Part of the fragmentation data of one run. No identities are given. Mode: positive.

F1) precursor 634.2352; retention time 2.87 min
      m/z        RA
  147.974         8
  148.006       100
  411.248        10
  482.227        19
  483.208         6
  500.246         8
  501.249         6
  518.240         8
  534.227        14
  536.242        20
  537.238         7
  537.268         6
  552.226        12
  554.246         9

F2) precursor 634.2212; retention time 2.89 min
      m/z        RA
  147.983        15
  148.008       100
  482.230        14
  483.242         8
  484.242         8
  500.208         7
  516.243         7
  534.249        14
  535.242         8
  536.246        33
  537.237        13
  552.240        11
  554.243        27
  555.241        10

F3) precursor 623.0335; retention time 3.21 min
      m/z        RA
  289.946        10
  331.954        15
  351.961        10
  393.968        23
  413.978        18
  415.972        16
  455.988        21
  457.982         8
  475.996        23
  477.989        44
  540.006       100
  541.012        11
  558.018        33
  623.032        86

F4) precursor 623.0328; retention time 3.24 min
      m/z        RA
  289.944         9
  331.954        13
  351.961         8
  393.970        21
  413.979        17
  415.971        19
  455.984        21
  457.987         9
  475.994        28
  477.989        43
  540.005       100
  541.010        13
  558.018        35
  623.032        93

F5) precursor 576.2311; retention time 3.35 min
      m/z        RA
  126.026        50
  185.135        14
  208.063        46
  209.131        13
  223.150        16
  227.144        36
  307.243        18
  317.236        19
  335.234       100
  353.244        32
  354.242        14
  460.248        24
  478.268        23
  574.247        14

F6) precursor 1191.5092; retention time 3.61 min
      m/z        RA
  337.253        14
  462.195        18
  462.264       100
  463.274        33
  464.266        14
  478.235        10
  480.275        91
  482.287        11
  496.263        12
  498.289        49
  499.284        18
  514.285        13
  516.292        37
 1031.566        11

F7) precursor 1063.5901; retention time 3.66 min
      m/z        RA
  335.236        12
  460.254        33
  461.254        14
  478.258       100
  479.268        46
  494.263        13
  496.267        48
  512.274        21
  514.282        48
  530.277        22
  531.279        13
  532.289        34
  533.297        16
  554.266        12

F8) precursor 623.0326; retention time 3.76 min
      m/z        RA
  289.944         7
  331.954        10
  351.959         8
  393.973        22
  413.977        16
  415.971        13
  455.986        19
  457.986         6
  475.993        22
  477.989        37
  540.006        98
  541.010        13
  558.020        34
  623.033       100

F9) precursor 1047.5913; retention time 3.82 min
      m/z        RA
  335.238        26
  337.253        16
  460.252        59
  462.267       100
  463.270        31
  478.259        57
  479.264        20
  480.277        69
  481.284        22
  494.269        15
  496.273        45
  498.283        18
  512.266        19
  514.283        33

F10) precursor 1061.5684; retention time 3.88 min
      m/z        RA
  460.252        62
  461.251        18
  476.244        37
  477.250        12
  478.262       100
  479.257        24
  494.258        30
  496.269        64
  497.277        24
  512.266        40
  514.281        49
  515.288        17
  530.276        19
  532.291        20

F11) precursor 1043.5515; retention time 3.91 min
      m/z        RA
  448.249        24
  460.251        40
  476.245        59
  477.252        19
  478.252        50
  479.263        21
  480.279        13
  494.256       100
  495.266        27
  496.270        36
  512.268        46
  514.288        31
  530.283        26
  534.250        31

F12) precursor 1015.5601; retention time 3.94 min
      m/z        RA
  323.235        25
  353.248        10
  448.249        83
  449.253        23
  466.262        46
  467.267        11
  478.259        31
  484.270        45
  485.277        13
  496.270       100
  497.275        29
  502.285        19
  514.279        21
  515.291         8

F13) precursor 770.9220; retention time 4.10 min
      m/z        RA
  208.066         6
  335.237        18
  336.239         4
  353.247         7
  460.251        27
  461.253         8
  478.261       100
  479.264        33
  480.264         9
  496.271        56
  497.275        17
  498.273         5
  514.282        12
  515.283         4

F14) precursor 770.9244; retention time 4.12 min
      m/z        RA
  335.236        13
  337.250         9
  460.251        18
  462.265        98
  463.269        26
  478.260        70
  479.262        21
  480.277       100
  481.280        28
  482.276         8
  496.271        39
  497.275        12
  498.284        20
  514.284         9

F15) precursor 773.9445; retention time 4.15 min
      m/z        RA
  337.252        13
  338.256         3
  462.266       100
  463.269        31
  464.268         9
  478.260         3
  480.276        60
  481.280        18
  482.278         6
  498.286        27
  499.290         8
  500.291         3
  516.298         9
  517.300         3

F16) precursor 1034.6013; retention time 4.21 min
      m/z        RA
  337.252        13
  338.255         3
  462.266       100
  463.270        32
  464.267        10
  480.276        52
  481.280        17
  482.279         5
  498.287        33
  499.290        11
  516.298        12
  517.301         4
 1031.594         7
 1032.597         5

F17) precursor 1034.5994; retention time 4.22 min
      m/z        RA
  337.252        14
  338.255         4
  462.266       100
  463.269        33
  464.267        10
  480.277        55
  481.280        18
  482.278         6
  498.287        33
  499.290        11
  516.298        12
  517.301         4
 1031.595         6
 1032.598         4

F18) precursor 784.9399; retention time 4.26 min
      m/z        RA
  337.253        17
  413.267         8
  462.267        92
  463.269        30
  464.267         8
  480.277        45
  481.276        14
  498.288        17
  502.256         8
  516.289         8
  520.273        28
  538.279       100
  539.286        26
  540.281        12

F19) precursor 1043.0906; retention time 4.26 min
      m/z        RA
  462.266        76
  463.269        23
  480.277        68
  481.278        20
  498.287        68
  499.290        20
  516.298        46
  517.305        15
  520.274        10
  538.281       100
  539.285        32
 1031.596        40
 1032.596        23
 1033.588        10

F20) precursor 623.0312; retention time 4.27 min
      m/z        RA
  289.945         8
  331.953        11
  351.957         9
  393.970        25
  413.977        14
  415.970        15
  455.986        21
  457.981         7
  475.993        22
  477.989        42
  540.005       100
  541.009        11
  558.016        35
  623.032        89

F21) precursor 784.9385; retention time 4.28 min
      m/z        RA
  337.254        16
  413.268         8
  462.265        90
  463.270        27
  464.266         9
  480.276        41
  481.282        12
  498.284        25
  502.257         8
  520.271        23
  521.275        10
  538.281       100
  539.284        27
  540.281        12

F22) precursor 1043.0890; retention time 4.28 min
      m/z        RA
  462.262        66
  463.271        18
  480.274        63
  481.279        23
  498.286        65
  499.290        21
  516.297        48
  517.304        11
  538.279       100
  539.279        30
  540.279        11
 1031.595        37
 1032.606        20
 1033.604        12

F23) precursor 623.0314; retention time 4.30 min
      m/z        RA
  289.943         8
  331.954        13
  351.959        10
  393.971        27
  413.976        16
  415.969        15
  455.988        22
  457.982         6
  475.995        26
  477.989        42
  540.006       100
  541.010        15
  558.017        33
  623.031        96

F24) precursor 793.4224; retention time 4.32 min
      m/z        RA
  319.243         7
  337.254        18
  462.263       100
  463.268        31
  464.263         9
  480.278        45
  481.285        14
  498.289        19
  502.261         6
  520.265        10
  538.278        46
  539.281        14
  560.268        10
  561.260         6

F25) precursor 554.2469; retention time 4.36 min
      m/z        RA
  109.105         2
  337.256         6
  393.286         2
  411.279         2
  438.303         2
  462.256         2
  500.174         2
  500.215         3
  518.237         3
  536.169         3
  536.233        14
  537.236         5
  552.239         2
  554.243       100

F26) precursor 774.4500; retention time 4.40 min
      m/z        RA
  208.071         6
  337.198         8
  337.246        22
  462.172         9
  462.267       100
  463.268        38
  464.263        17
  480.276        40
  481.270        16
  482.290         7
  498.279        26
  499.285        11
  516.308        10
  538.291         9

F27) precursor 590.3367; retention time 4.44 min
      m/z        RA
  126.022        16
  159.121        16
  199.150        19
  213.166        13
  227.179        31
  241.199        21
  253.199        48
  280.087        21
  375.265        17
  397.304        15
  500.280        15
  536.233        18
  536.307       100
  537.313        35

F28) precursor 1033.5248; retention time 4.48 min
      m/z        RA
  462.266        48
  463.265        14
  480.280        38
  481.280        17
  498.285        57
  499.282        18
  502.252        18
  520.271       100
  521.267        26
  522.258        10
  538.276        13
  542.251        18
 1015.511        14
 1033.517        23

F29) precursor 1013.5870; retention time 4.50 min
      m/z        RA
  309.259         7
  355.256        16
  462.266        29
  463.262        13
  480.203         9
  480.275        78
  481.279        16
  498.188         7
  498.286       100
  499.291        29
  500.284        10
  516.315         8
  520.264        26
  521.269         7

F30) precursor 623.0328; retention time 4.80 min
      m/z        RA
  289.949         7
  331.954        10
  351.962         9
  393.972        25
  413.976        16
  415.972        19
  455.990        21
  457.980         7
  475.995        22
  477.991        37
  540.004       100
  541.010        14
  558.015        26
  623.031        86

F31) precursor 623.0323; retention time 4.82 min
      m/z        RA
  287.949         7
  289.942        11
  331.955        14
  351.962         9
  393.970        23
  413.979        13
  415.973        11
  455.986        20
  475.994        23
  477.990        45
  540.006       100
  541.007        12
  558.018        34
  623.033        85

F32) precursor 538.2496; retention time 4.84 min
      m/z        RA
  148.008        35
  381.315        10
  395.253         9
  401.322         8
  441.300        11
  459.227        11
  459.314        11
  460.313         8
  461.313         8
  484.251        22
  502.242        14
  503.244         9
  520.244        39
  538.255       100

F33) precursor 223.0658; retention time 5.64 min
      m/z        RA
  147.080        33
  149.022       100
  169.043        60
  193.005        35
  193.146        38
  209.015        82

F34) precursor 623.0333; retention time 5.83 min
      m/z        RA
  289.941         9
  291.939         8
  331.953         9
  351.957         8
  393.970        27
  413.980        10
  415.971        13
  455.985        19
  475.996        24
  477.987        46
  540.006       100
  541.005         8
  558.016        33
  623.032        77

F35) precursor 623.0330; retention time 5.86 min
      m/z        RA
  289.946        10
  331.953        15
  351.959         9
  393.972        28
  413.977        16
  415.966        17
  455.984        24
  457.977        10
  475.992        34
  477.990        40
  540.007       100
  541.011        11
  558.019        38
  623.031        94

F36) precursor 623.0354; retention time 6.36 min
      m/z        RA
  289.943         9
  331.949        18
  351.966         9
  393.968        22
  413.979        15
  415.978        17
  455.987        18
  457.978        12
  475.991        21
  477.990        42
  540.005       100
  541.011        10
  558.013        30
  623.033        92

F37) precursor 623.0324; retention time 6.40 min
      m/z        RA
  287.947         9
  331.951        10
  351.959        11
  393.973        22
  413.979        14
  415.969        19
  455.988        17
  457.980         7
  475.996        20
  477.988        37
  540.005       100
  541.012        12
  558.019        39
  623.033        85

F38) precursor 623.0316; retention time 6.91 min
      m/z        RA
  204.977         7
  289.936         8
  331.952         7
  351.963         9
  393.971        19
  413.978        18
  415.973        20
  455.988        18
  475.994        21
  477.990        30
  540.008       100
  541.009        14
  558.017        24
  623.029        79

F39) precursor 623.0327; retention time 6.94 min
      m/z        RA
  289.948         9
  331.956        12
  393.968        33
  413.979        20
  415.975        16
  455.991        20
  457.983         9
  475.994        31
  477.984        37
  478.996         9
  540.005       100
  541.009        15
  558.016        48
  623.031        94

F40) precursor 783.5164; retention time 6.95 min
      m/z        RA
  146.986        13
  158.970         7
  184.074       100
  542.482        32
  543.488        13
  666.472        25
  667.460        10
  667.516        11
  668.511         7
  725.399        10
  725.450         7
  725.495         7
  725.540        20
  726.557        18

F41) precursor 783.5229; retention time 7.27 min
      m/z        RA
  146.984        20
  164.998         7
  184.014         8
  184.077       100
  542.427         7
  542.487        39
  543.491        10
  598.527         8
  666.404         9
  666.483        40
  667.456         8
  667.488         7
  725.535        17
  726.562        10

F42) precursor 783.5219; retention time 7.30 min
      m/z        RA
  146.985         9
  184.073       100
  185.077         5
  542.438         7
  542.490        26
  543.489        12
  598.532         5
  666.424         6
  666.484        29
  667.435         5
  667.487        15
  722.555         6
  725.556        10
  726.549        10

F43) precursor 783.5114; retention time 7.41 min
      m/z        RA
  146.986        14
  184.043         8
  184.076       100
  185.081         8
  542.430         5
  542.490        22
  543.496         8
  598.547        10
  599.552        10
  666.480        42
  667.495        10
  725.498         5
  725.552        16
  726.562         7

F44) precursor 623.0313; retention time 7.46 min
      m/z        RA
  289.942         9
  291.928         8
  331.952        23
  393.971        25
  413.977        17
  415.976        17
  455.986        22
  457.987        11
  475.985        21
  477.983        40
  540.009       100
  541.006        14
  558.020        36
  623.026        86

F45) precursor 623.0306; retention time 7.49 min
      m/z        RA
  289.942        11
  331.950        11
  351.956         8
  393.966        21
  413.982        20
  415.965        17
  455.983        19
  475.993        30
  477.986        38
  540.009        99
  541.005        13
  558.014        25
  559.013         9
  623.034       100

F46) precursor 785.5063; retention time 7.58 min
      m/z        RA
  146.963         5
  146.988         9
  184.075       100
  185.074         6
  542.449         7
  542.490         7
  542.520         7
  543.450         5
  543.510         4
  666.481        16
  667.496         5
  668.490         8
  725.564        12
  726.519         4

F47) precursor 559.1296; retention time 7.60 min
      m/z        RA
  195.132         2
  225.052         4
  252.130         2
  264.251         2
  301.062         2
  559.130       100

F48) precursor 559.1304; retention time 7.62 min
      m/z        RA
  184.897         3
  198.958         2
  208.177         2
  225.052         3
  226.043         2
  285.047         3
  305.023         3
  399.321         3
  559.130       100

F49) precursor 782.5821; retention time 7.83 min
      m/z        RA
  124.997         6
  146.988        13
  184.011         7
  184.075       100
  542.487         6
  598.455         5
  598.546        13
  599.526         6
  599.573         8
  600.482         5
  666.451         5
  666.494         8
  722.540        11
  725.537         5

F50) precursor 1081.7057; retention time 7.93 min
      m/z        RA
  186.076        29
  204.087       100
  205.092         6
  264.242         7
  264.273         9
  265.285         8
  366.128         9
  404.931         5
  518.494         9
  519.492        10
  536.490        17
  537.456         8
  537.512         9
  756.566         5

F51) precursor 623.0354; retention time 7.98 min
      m/z        RA
  274.930         7
  331.951        18
  353.956         7
  393.970        13
  395.973        10
  413.980        19
  415.964        18
  455.989        27
  475.993        30
  477.993        34
  540.007       100
  541.008        14
  558.018        28
  623.031        88

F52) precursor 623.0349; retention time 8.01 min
      m/z        RA
  264.273         8
  289.947        11
  331.956        14
  351.950        10
  393.973        25
  413.971        18
  415.965        12
  455.976        20
  475.991        24
  477.990        33
  540.008        95
  541.016        19
  558.017        30
  623.036       100

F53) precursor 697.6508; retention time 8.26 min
      m/z        RA
  104.113         4
  175.042         4
  184.075       100
  184.869         4
  200.948         4
  226.948         6
  257.144         3
  270.985         4
  311.250         3
  360.323        36
  361.319        16
  514.475         3

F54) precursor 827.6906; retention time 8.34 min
      m/z        RA
  104.112         5
  140.067         6
  146.970         7
  184.076       100
  226.956        11
  264.274         9
  305.956         5
  306.986         9
  411.345         6
  461.373         6
  572.306         5
  587.510         7
  769.547         5
  792.593         5

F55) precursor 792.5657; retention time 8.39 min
      m/z        RA
   97.107         6
  125.012         5
  165.018         5
  184.076       100
  185.078        11
  226.959         6
  250.151         5
  267.272         5
  294.945         5
  341.309         8
  457.218         5
  542.495         5
  651.532        22
  652.531        10

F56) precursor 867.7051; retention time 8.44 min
      m/z        RA
  147.003        10
  184.078        15
  293.140         8
  293.172         6
  293.209        19
  305.980         8
  309.250         8
  348.197         7
  576.488         7
  585.448        11
  613.475        13
  614.470         6
  865.629         7
  867.704       100

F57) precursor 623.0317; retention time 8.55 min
      m/z        RA
  125.994        10
  287.947         9
  331.949        10
  351.960        13
  393.972        18
  413.979        13
  415.970        12
  455.983        19
  457.988        13
  475.984        23
  477.987        32
  540.005       100
  558.018        28
  623.029        70

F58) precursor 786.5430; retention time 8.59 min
      m/z        RA
   95.077         3
  146.981         5
  148.007        12
  184.076       100
  185.084         6
  186.090         3
  200.959         4
  361.250         5
  486.256        20
  487.270         6
  504.277         7
  600.535         3
  782.505         3
  786.547         3

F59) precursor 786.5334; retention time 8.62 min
      m/z        RA
  146.985         7
  148.003        20
  184.075       100
  184.888         4
  185.082         9
  226.950         5
  364.159         4
  486.265        30
  487.267         9
  488.266         4
  504.281         7
  579.516         4
  722.528         4
  786.526         5

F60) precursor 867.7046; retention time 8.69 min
      m/z        RA
  200.954         5
  226.956         6
  291.173         6
  293.211        15
  313.277         4
  321.235         8
  575.499         6
  585.448        11
  613.396         5
  613.476        17
  614.469         5
  864.664         7
  865.699        15
  867.705       100

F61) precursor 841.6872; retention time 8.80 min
      m/z        RA
   95.091         8
  184.072        12
  264.273         6
  291.200         6
  293.200        16
  549.487        13
  561.464         5
  583.419         7
  585.446        15
  587.417        10
  587.463        14
  589.490         6
  839.669        29
  841.690       100

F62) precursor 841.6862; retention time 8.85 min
      m/z        RA
  184.075         9
  226.948        10
  235.196         6
  264.253         6
  293.211        12
  547.474         6
  549.484         9
  585.390         7
  585.446        18
  586.446         7
  587.474        15
  722.539         6
  839.683        20
  841.685       100

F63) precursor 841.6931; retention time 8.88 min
      m/z        RA
  146.988         6
  158.960         6
  264.272         8
  291.193         7
  293.208        16
  571.462         7
  585.454        11
  587.469        11
  588.466        13
  782.135         9
  782.205         8
  783.201         9
  839.672        22
  841.682       100

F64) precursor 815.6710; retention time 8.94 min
      m/z        RA
  123.079         4
  184.076       100
  185.080        16
  200.947         4
  216.922        10
  226.946         5
  291.146         4
  293.217         5
  463.180         5
  562.472         6
  563.471         4
  610.597         4
  813.502         5
  813.656        13

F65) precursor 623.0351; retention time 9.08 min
      m/z        RA
  168.005         9
  226.950        13
  243.941        11
  351.960        10
  393.974        32
  413.969        12
  415.978        10
  455.983        23
  475.970        19
  477.986        33
  540.008       100
  541.014        10
  558.014        21
  623.041        90

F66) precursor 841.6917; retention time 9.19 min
      m/z        RA
  200.958        14
  226.955        22
  291.190        29
  293.207        23
  294.221         7
  547.477        11
  571.464         8
  585.453        21
  587.454        16
  589.484         8
  613.472         9
  839.496         8
  839.671        63
  841.686       100

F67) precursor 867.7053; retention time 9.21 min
      m/z        RA
  158.970         7
  226.950        11
  291.192        17
  293.198        17
  293.223        13
  294.943         8
  583.442        11
  585.449        10
  597.485         9
  611.459        16
  613.479        14
  865.591        14
  865.699        44
  867.705       100

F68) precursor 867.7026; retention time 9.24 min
      m/z        RA
  216.919         6
  226.918         6
  226.958        18
  291.195        25
  293.207        22
  575.506         8
  583.433         7
  585.450        11
  586.478         7
  611.460        11
  613.460         8
  865.578         8
  865.676        56
  867.702       100

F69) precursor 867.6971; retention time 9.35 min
      m/z        RA
  158.965         9
  216.917         9
  226.951        33
  291.194        32
  293.207        12
  319.223        14
  585.454         9
  611.432        15
  611.467        16
  613.464         9
  613.495        12
  865.619        29
  865.684        63
  867.703       100

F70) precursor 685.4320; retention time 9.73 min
      m/z        RA
  226.953         1
  685.431       100

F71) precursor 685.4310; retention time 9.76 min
      m/z        RA
  685.431       100

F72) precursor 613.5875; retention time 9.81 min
      m/z        RA
  135.010         7
  174.010         7
  206.888         6
  239.096         8
  270.975         7
  275.887         6
  299.074         8
  303.021         5
  341.867         6
  355.065         7
  356.011         6
  357.037         8
  357.059         8
  613.591       100

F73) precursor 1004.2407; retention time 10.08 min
      m/z        RA
  158.970        32
  226.926        28
  226.949       100
  299.062        32
  300.055        32
  355.077        50
  356.065        28
  357.067        49
  359.031        39
  360.031        31
  361.014        36
  371.099        42
  429.082        40
  867.707        45

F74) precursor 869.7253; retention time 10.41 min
      m/z        RA
  158.965        12
  216.922        10
  226.953        52
  293.169         9
  293.210        11
  321.237        20
  322.247        10
  585.455        14
  613.487        17
  614.448         9
  614.486         9
  615.421        10
  867.684        30
  869.721       100

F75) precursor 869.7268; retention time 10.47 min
      m/z        RA
  135.000         6
  158.961         6
  226.953        11
  321.242        30
  362.946         6
  458.975         6
  549.494         8
  587.470         7
  613.482        23
  614.448         8
  615.506        12
  867.491         7
  867.691        20
  869.718       100

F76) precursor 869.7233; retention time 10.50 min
      m/z        RA
  226.951        20
  293.224         7
  321.208         5
  321.242        14
  549.483         8
  571.462         6
  572.480         6
  585.387         5
  585.458         7
  613.487        16
  614.473         5
  615.423         5
  867.701        14
  869.722       100

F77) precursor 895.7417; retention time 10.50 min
      m/z        RA
  158.945         5
  158.970        11
  226.954        22
  227.956         9
  321.211         6
  321.248        21
  613.419         7
  613.484         7
  641.447         7
  641.524        11
  892.778         6
  893.708        12
  893.757         8
  895.742       100

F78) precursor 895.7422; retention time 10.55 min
      m/z        RA
  158.960         8
  216.923         7
  226.954        14
  321.242        16
  322.233         5
  575.503         8
  613.478        12
  614.501         6
  639.503         6
  641.504         9
  642.508         6
  769.641         5
  893.706         8
  895.740       100

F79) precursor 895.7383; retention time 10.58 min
      m/z        RA
  158.968         7
  226.953        17
  319.215         7
  321.241        22
  322.256         9
  597.496         7
  613.478        20
  614.481        17
  639.507         6
  641.514        13
  689.560         5
  893.686         5
  893.739         6
  895.740       100

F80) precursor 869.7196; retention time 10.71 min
      m/z        RA
  226.945         6
  293.207        11
  319.216         6
  321.236        19
  322.240         4
  571.475         4
  585.458         4
  613.407         6
  613.480        17
  614.469         8
  615.487         5
  867.640         9
  867.706        26
  869.723       100

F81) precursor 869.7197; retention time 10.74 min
      m/z        RA
  226.954         5
  293.208        11
  319.223         9
  321.239        10
  549.474         5
  571.447         4
  587.464         7
  613.427         4
  613.482         8
  614.481         3
  615.482         5
  867.619         5
  867.699        24
  869.719       100

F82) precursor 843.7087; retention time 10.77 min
      m/z        RA
  291.197        12
  293.205        20
  321.232         7
  551.471         7
  551.502         7
  573.475         8
  585.442         9
  587.461        20
  588.449        10
  588.485         7
  841.544         9
  841.646        34
  841.695        39
  843.714       100

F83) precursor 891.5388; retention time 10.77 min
      m/z        RA
  158.966       100
  159.077        11
  226.900         9
  226.949        89
  293.208        10
  319.222        19
  321.240        17
  357.192         9
  597.470        11
  611.435         9
  613.473        14
  639.464        14
  641.493        15
  889.749        17

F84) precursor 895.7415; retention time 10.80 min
      m/z        RA
  158.968        13
  226.960         8
  293.206         5
  319.228         9
  321.236         8
  575.500         6
  597.483         7
  598.460         5
  613.487        15
  614.486         6
  641.511        15
  642.521         6
  893.717        20
  895.736       100

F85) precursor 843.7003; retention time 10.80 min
      m/z        RA
  291.197        12
  293.214        21
  319.230         9
  321.248         8
  585.375         5
  585.453        15
  587.393         6
  587.457        19
  589.434         6
  613.448         5
  840.804         5
  841.555        17
  841.697        79
  843.711       100

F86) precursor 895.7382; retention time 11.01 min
      m/z        RA
  293.207        13
  319.225         9
  321.231         4
  322.244         4
  611.469         6
  612.441         4
  613.472        16
  614.492         6
  626.517         4
  639.476         9
  640.496         7
  641.506         7
  893.723        27
  895.737       100

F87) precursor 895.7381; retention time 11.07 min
      m/z        RA
  226.955         7
  291.192         5
  293.211        10
  319.226        12
  320.239         4
  321.244         8
  611.458        14
  613.477        14
  614.486        13
  625.530         4
  639.444         6
  640.498         5
  893.722        40
  895.735       100

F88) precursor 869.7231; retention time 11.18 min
      m/z        RA
  109.103         8
  226.957        15
  291.192        36
  292.192         7
  293.187         9
  319.235         7
  573.495         7
  585.436        10
  587.457         7
  611.475        17
  613.484        12
  615.490        12
  867.701        67
  869.715       100

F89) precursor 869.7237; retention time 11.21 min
      m/z        RA
  226.955        12
  291.197        26
  293.208        11
  319.228        20
  321.235         8
  577.520         7
  585.453        15
  611.379         8
  611.461        14
  613.481        21
  614.504         9
  615.494         9
  867.713        86
  869.716       100

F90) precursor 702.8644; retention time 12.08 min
      m/z        RA
  158.966        28
  226.953       100
  227.935         3
  260.085         2
  294.940        12
  362.927         4
  403.258         2
  430.924         3
  700.634         3

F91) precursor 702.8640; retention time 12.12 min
      m/z        RA
  158.968        26
  226.952       100
  227.954         5
  294.937         8
  329.972         2
  362.921        15
  363.932         2
  430.905         3

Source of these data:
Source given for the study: animalia
Instrument: maXis
Preparation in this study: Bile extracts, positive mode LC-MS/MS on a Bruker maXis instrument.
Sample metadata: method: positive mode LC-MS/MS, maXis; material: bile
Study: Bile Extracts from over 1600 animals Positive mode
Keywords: Bile Acids, Animals, Bile Salts
Repository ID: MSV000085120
